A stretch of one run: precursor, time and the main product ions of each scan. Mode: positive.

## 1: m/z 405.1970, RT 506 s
105.0758 68
177.0594 57
237.1081 57
263.1324 75
265.1416 62
283.1692 72
294.2213 81
325.1663 61
359.2205 100
365.1824 71

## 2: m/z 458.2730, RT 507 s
168.0694 6
212.1681 5
238.1142 20
319.2032 100
320.1996 6
337.1140 14
347.1968 14
349.2059 6
397.1629 8
417.1202 6

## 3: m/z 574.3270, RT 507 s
99.0523 24
100.1138 44
100.1187 22
233.1824 27
329.1425 25
363.2051 45
367.1694 29
459.0551 35
551.6392 100
557.8322 24

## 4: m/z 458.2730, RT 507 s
180.1086 9
219.1509 12
238.1040 15
239.1135 9
319.1996 100
320.2129 15
331.2624 8
347.1835 9
401.2431 11
417.2231 8

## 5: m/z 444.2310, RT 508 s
175.1127 46
203.1043 66
203.1152 50
235.1326 65
249.1484 52
263.1282 84
277.1441 83
317.1419 100
321.1381 39
362.1699 99

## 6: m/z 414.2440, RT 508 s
119.0882 95
149.0297 53
231.1484 68
243.2162 48
259.1716 50
263.1715 44
276.1221 41
291.1519 44
319.1577 100
374.1475 44

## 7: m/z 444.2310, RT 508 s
113.9643 27
203.1056 91
203.1180 23
235.1326 55
241.1226 49
249.1498 31
263.1309 70
264.1461 29
277.1459 100
362.1734 41

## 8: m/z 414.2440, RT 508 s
119.0873 100
119.0926 50
231.1413 72
235.1708 33
263.1593 56
291.1232 39
291.1409 32
291.1674 86
319.1576 77
414.2499 38

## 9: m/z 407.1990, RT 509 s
94.0557 21
94.0656 23
133.0882 15
159.1193 20
194.1084 66
194.1172 100
200.1196 21
217.1295 38
272.8355 17
293.1638 73

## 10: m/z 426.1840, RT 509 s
136.9234 42
169.1243 21
215.0891 27
216.1003 20
238.1190 25
275.1185 20
305.0984 38
305.1139 100
326.0886 21
370.0993 21

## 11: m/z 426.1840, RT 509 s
123.0480 46
136.9194 32
138.0607 19
210.0910 30
211.0885 44
215.0861 19
303.1801 27
305.1047 100
305.1188 43
386.1631 17

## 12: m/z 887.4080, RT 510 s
311.1318 6
315.1591 2
410.1949 1
599.2663 36
600.2483 2
600.2703 7
694.5373 1
713.4006 2
795.4395 1
887.4069 100

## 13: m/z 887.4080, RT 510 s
270.2020 1
311.1256 6
523.5958 1
536.3718 1
599.2635 41
600.2666 7
658.3693 1
730.4312 1
787.0562 1
887.4041 100

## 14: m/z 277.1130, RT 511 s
105.0696 38
119.0860 66
131.0861 56
142.0790 64
147.0824 50
147.1174 41
157.1026 84
175.0787 36
175.1114 100
203.1068 95

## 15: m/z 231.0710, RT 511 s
105.0691 39
119.0832 34
128.0636 62
129.0671 31
131.0877 37
142.0768 100
143.0791 32
145.0689 31
147.1170 61
157.1033 79

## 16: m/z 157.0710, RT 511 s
105.0685 5
115.0561 18
127.0525 4
128.0627 17
129.0758 5
141.0710 100
141.0803 14
142.0770 30
142.0842 14
143.0885 4

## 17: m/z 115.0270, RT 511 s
61.0061 8
63.0199 8
63.0237 35
65.0424 9
70.0780 8
74.0183 15
88.0314 10
89.0373 91
89.0446 100
91.9316 8

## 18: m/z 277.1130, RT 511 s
105.0693 33
119.0872 64
131.0827 32
142.0779 40
147.0809 27
147.1176 61
157.1028 67
175.0768 27
175.1118 100
203.1075 58

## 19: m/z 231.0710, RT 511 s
105.0716 37
128.0642 35
129.0715 41
130.0844 27
141.0712 28
142.0735 39
142.0827 100
143.0841 44
157.1051 35
185.0983 36

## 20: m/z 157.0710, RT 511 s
115.0563 27
116.0607 4
127.0558 4
128.0626 22
129.0691 4
141.0703 100
142.0769 35
142.0909 6
143.0849 7
155.0944 3

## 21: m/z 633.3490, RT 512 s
114.0875 33
151.0435 37
159.0884 38
163.1245 33
344.0451 36
425.0549 49
449.1733 43
449.2667 41
491.2064 60
593.2472 100

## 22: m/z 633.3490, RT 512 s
245.0255 71
302.1347 69
311.1276 76
346.0789 69
349.1465 71
416.7208 100
486.2971 78
510.9954 83
561.3514 90
615.3892 71

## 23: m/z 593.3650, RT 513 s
208.0746 29
237.0359 28
311.1261 100
430.6771 27
437.9296 30
505.3163 43
505.4985 27
509.2158 62
524.8614 71
546.2741 41

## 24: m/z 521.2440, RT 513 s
123.1222 95
235.8981 47
280.1318 100
292.0143 44
348.1472 54
463.2689 66
481.1618 68
481.2829 92
503.3221 46
512.7643 49

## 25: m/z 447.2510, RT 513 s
179.0742 59
195.9317 66
230.0602 58
243.1084 56
272.2239 56
276.1100 86
325.0450 100
325.0760 89
387.2099 94
407.1811 53

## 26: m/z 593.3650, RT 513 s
192.1205 63
311.1391 66
339.1456 45
363.1497 51
422.2787 49
493.2476 55
511.2936 46
535.3003 45
547.3195 70
552.9883 100

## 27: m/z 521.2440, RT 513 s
65.0399 52
138.0743 42
325.1476 87
365.1851 57
411.7335 43
440.1953 52
470.2736 58
492.2508 100
498.2310 49
512.2504 48

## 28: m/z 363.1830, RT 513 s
150.9917 32
182.0460 27
192.0677 35
225.1971 43
282.1375 42
295.1392 33
303.1586 40
309.1310 31
323.1789 27
363.1802 100

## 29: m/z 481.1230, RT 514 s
183.1764 18
183.1863 15
235.0950 17
265.1051 13
311.1472 21
395.7085 18
413.1915 16
423.2046 100
424.2207 13
441.2456 14

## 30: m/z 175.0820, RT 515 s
91.0544 88
91.0607 45
105.0741 100
117.0700 69
119.0877 96
119.0943 27
141.0719 34
142.0791 57
145.0676 58
159.0807 46

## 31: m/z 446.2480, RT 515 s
155.0098 47
195.1262 63
203.1087 100
263.1149 49
277.1515 60
279.1573 77
283.1988 48
330.2024 56
359.2545 51
446.2502 46

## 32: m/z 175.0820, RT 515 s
79.0534 46
91.0588 75
105.0728 88
117.0700 61
119.0861 78
141.0747 64
142.0775 100
145.0618 54
145.0688 63
160.0898 53

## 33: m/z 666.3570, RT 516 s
99.0468 100
231.1217 9
275.1471 5
285.1782 11
357.1951 12
401.2192 10
445.2344 8
445.2577 11
659.7114 11
666.3655 28

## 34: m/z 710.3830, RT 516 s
99.0434 100
99.0503 38
143.0728 17
231.1214 17
357.1883 13
358.1994 12
401.2064 8
401.2271 26
445.2483 26
489.2676 10

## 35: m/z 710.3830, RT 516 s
99.0457 100
100.0566 15
231.1217 11
285.1755 10
357.1949 19
401.2207 19
423.2277 9
445.2473 11
533.3347 11
710.3907 14

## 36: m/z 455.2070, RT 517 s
229.1254 40
243.1413 63
253.1284 32
271.1287 85
271.1396 100
275.1641 50
303.1537 58
303.1682 85
399.1905 67
436.2037 31

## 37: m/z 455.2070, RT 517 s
157.1082 57
204.0788 32
243.1392 37
269.1627 26
271.1367 93
275.1684 82
285.1475 27
285.1574 33
303.1578 100
397.1808 23

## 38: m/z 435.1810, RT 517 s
98.9883 100
99.0437 85
119.0512 63
203.0394 56
210.9544 53
332.2681 69
389.2579 69
394.1234 65
418.2518 56
427.6717 68

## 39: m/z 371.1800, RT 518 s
135.1183 52
163.1159 18
163.1478 29
173.1319 26
191.1417 73
205.1286 14
219.1397 100
220.1435 12
251.1664 59
279.1689 13

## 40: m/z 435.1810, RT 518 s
98.9850 100
98.9914 18
149.0598 24
216.1578 22
222.0997 44
291.1720 16
351.0620 19
355.1498 22
363.1774 16
395.1820 27

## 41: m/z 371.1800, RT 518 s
135.1228 14
163.1121 16
163.1450 21
173.1339 13
191.1044 10
191.1452 100
219.1393 96
223.1676 10
251.1655 61
279.1574 13

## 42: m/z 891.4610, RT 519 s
133.0856 43
311.1771 57
359.1889 100
425.2194 49
581.2691 58
592.4346 72
593.2806 65
632.3467 52
686.6487 45
725.1890 66

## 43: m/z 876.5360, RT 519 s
105.0695 16
121.0623 11
133.0877 56
177.1120 11
311.1640 11
353.2295 13
473.2587 15
579.3090 11
859.5182 19
876.5412 100

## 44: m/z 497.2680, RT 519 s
87.0476 16
199.1841 15
210.0934 32
301.1491 18
303.1625 19
319.2128 19
371.2209 100
372.2178 19
419.3832 15
435.7049 15

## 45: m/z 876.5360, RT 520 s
133.0861 14
177.1232 11
339.2262 8
450.9286 9
770.4449 14
836.3126 7
859.5033 14
859.9630 7
860.5176 23
876.5345 100

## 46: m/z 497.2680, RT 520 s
125.1011 5
151.0747 5
210.0846 7
210.0959 5
370.1697 5
371.1308 8
371.2246 68
372.2278 15
378.3549 6
497.2745 100

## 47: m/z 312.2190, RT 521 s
83.0846 14
85.0301 12
93.0685 17
121.1006 24
138.1284 100
139.1132 10
140.1287 15
145.1014 11
166.1229 59
166.1317 22

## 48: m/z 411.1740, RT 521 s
123.0782 26
217.1550 26
217.9781 25
227.1441 26
245.1553 98
255.1402 25
273.1482 100
305.1756 33
329.1267 42
370.2245 26

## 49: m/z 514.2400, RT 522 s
105.0735 25
211.0548 13
263.1803 12
279.2144 15
295.8531 11
355.0809 14
361.1903 21
473.1946 12
496.3938 20
514.2462 100

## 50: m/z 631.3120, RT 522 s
201.0977 53
349.1630 100
409.2625 50
455.2979 45
491.2762 54
501.7561 52
503.2188 53
511.2573 52
587.2587 44
631.3061 46

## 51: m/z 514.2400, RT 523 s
121.0647 69
207.9502 48
301.7516 65
302.1661 100
333.0970 52
337.2208 45
361.2112 79
413.8232 52
457.3056 50
497.3240 76

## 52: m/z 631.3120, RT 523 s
119.0188 37
135.1159 100
303.1674 36
363.1894 37
450.2668 41
508.9330 36
561.7581 49
565.3019 62
585.3362 100
602.3170 47

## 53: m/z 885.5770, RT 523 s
81.0737 4
83.0558 4
677.2224 7
679.3760 6
696.8820 3
723.8243 4
793.9313 4
844.4500 4
868.0398 5
885.5856 100

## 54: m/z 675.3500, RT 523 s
133.0856 64
247.1036 100
259.1049 59
455.1873 75
460.2905 61
498.0662 82
510.2058 77
617.4340 93
624.3187 77
629.0096 75

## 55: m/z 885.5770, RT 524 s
253.1449 63
265.1208 63
383.6951 60
542.2390 100
770.4097 70
780.7376 80
835.4559 73
839.3531 57
868.4858 63
871.4172 60

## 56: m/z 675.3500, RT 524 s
256.0965 20
274.1905 11
353.1259 7
367.8930 8
462.2845 10
528.7803 9
593.0046 6
642.3337 10
654.3578 9
675.3525 100

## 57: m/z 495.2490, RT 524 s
105.0674 67
105.0742 53
286.2171 50
291.1257 52
394.2263 58
396.2460 63
401.0427 80
409.2999 100
439.2184 60
449.2160 97

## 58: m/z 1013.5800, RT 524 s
144.1108 58
777.0140 84
784.3724 74
795.0023 68
825.1669 63
880.4650 71
935.9268 66
968.5315 95
999.4078 63
1007.4821 100

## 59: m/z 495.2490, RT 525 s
89.0608 100
269.1356 56
282.0757 53
291.1823 67
353.1337 60
369.2039 79
416.1638 59
439.2919 67
442.4515 80
460.3067 59

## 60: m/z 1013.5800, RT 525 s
233.1976 7
604.9504 8
610.2432 7
741.2097 8
802.1928 7
882.5312 8
928.0754 8
945.2632 6
973.2806 6
1013.5653 100

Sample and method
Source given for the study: cover crops
Preparation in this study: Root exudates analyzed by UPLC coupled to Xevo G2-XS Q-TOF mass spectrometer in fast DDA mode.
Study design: Root exudates of about 19 cover crop species were profiled by untapped LC-MS/MS in data-dependent acquisition mode. Each species has about three replicates, alongside pooled QC and blank samples. The design supports comparing exudate profiles between species.
Material: root exudate
Title: CoverCrop RootExudates LCMS/MS DDA
